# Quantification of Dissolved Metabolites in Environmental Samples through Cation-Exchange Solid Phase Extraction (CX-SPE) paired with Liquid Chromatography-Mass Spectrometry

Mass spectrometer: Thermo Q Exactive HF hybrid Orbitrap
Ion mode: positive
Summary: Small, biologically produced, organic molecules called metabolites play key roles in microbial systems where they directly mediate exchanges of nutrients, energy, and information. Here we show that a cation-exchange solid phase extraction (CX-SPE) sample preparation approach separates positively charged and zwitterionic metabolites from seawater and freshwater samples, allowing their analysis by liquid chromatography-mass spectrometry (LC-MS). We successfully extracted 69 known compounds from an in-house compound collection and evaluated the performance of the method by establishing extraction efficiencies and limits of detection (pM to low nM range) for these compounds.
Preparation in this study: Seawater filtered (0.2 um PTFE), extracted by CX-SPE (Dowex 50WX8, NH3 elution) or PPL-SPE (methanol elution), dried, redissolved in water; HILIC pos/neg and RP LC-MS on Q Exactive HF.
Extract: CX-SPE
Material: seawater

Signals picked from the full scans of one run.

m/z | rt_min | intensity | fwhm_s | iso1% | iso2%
217.107 | 7.60 | 2.6e4 | 30 | - | -
91.042 | 7.60 | 2.4e4 | 56 | - | -
197.092 | 7.60 | 2.3e4 | 16 | - | -
398.125 | 7.60 | 2.3e4 | 52 | - | -
345.181 | 7.60 | 1.6e4 | 9 | - | -
150.965 | 7.62 | 6.1e4 | 11 | - | -
281.150 | 7.62 | 3.8e4 | 78 | - | -
358.162 | 7.62 | 2.5e4 | 67 | - | -
188.128 | 7.62 | 2.4e4 | 34 | - | -
135.011 | 7.63 | 4.0e4 | 17 | - | -
106.948 | 7.63 | 3.4e4 | 17 | - | -
168.065 | 7.63 | 2.9e4 | 33 | - | -
138.055 | 7.63 | 2.7e4 | 10 | - | -
122.060 | 7.63 | 2.7e4 | 53 | - | -
453.190 | 7.63 | 2.5e4 | 42 | - | -
97.065 | 7.63 | 2.1e4 | 9 | - | -
196.027 | 7.63 | 1.9e4 | 5 | - | -
180.379 | 7.65 | 7.8e4 | 13 | - | -
218.970 | 7.65 | 7.5e4 | 13 | - | -
181.647 | 7.65 | 7.3e4 | 15 | - | -
489.045 | 7.65 | 7.1e4 | 17 | - | -
227.231 | 7.65 | 4.2e4 | 28 | - | -
181.191 | 7.65 | 3.2e4 | 21 | - | -
195.113 | 7.65 | 2.4e4 | 31 | - | -
543.156 | 7.66 | 5.3e4 | 13 | - | -
613.246 | 7.66 | 4.7e4 | 135 | - | -
173.092 | 7.66 | 3.8e4 | 21 | - | -
399.347 | 7.66 | 3.7e4 | 81 | - | -
199.127 | 7.66 | 3.4e4 | 14 | - | -
208.118 | 7.66 | 2.9e4 | 10 | - | -
150.113 | 7.66 | 2.6e4 | 54 | - | -
162.103 | 7.66 | 2.3e4 | 39 | - | -
590.063 | 7.66 | 2.2e4 | 6 | - | -
141.074 | 7.68 | 8.0e4 | 26 | - | -
176.139 | 7.68 | 3.7e4 | 24 | - | -
140.959 | 7.68 | 2.7e4 | 51 | - | -
196.097 | 7.68 | 2.5e4 | 5 | - | -
397.398 | 7.68 | 2.1e4 | 14 | - | -
183.156 | 7.68 | 1.7e4 | 13 | - | -
119.090 | 7.70 | 4.2e4 | 22 | - | -
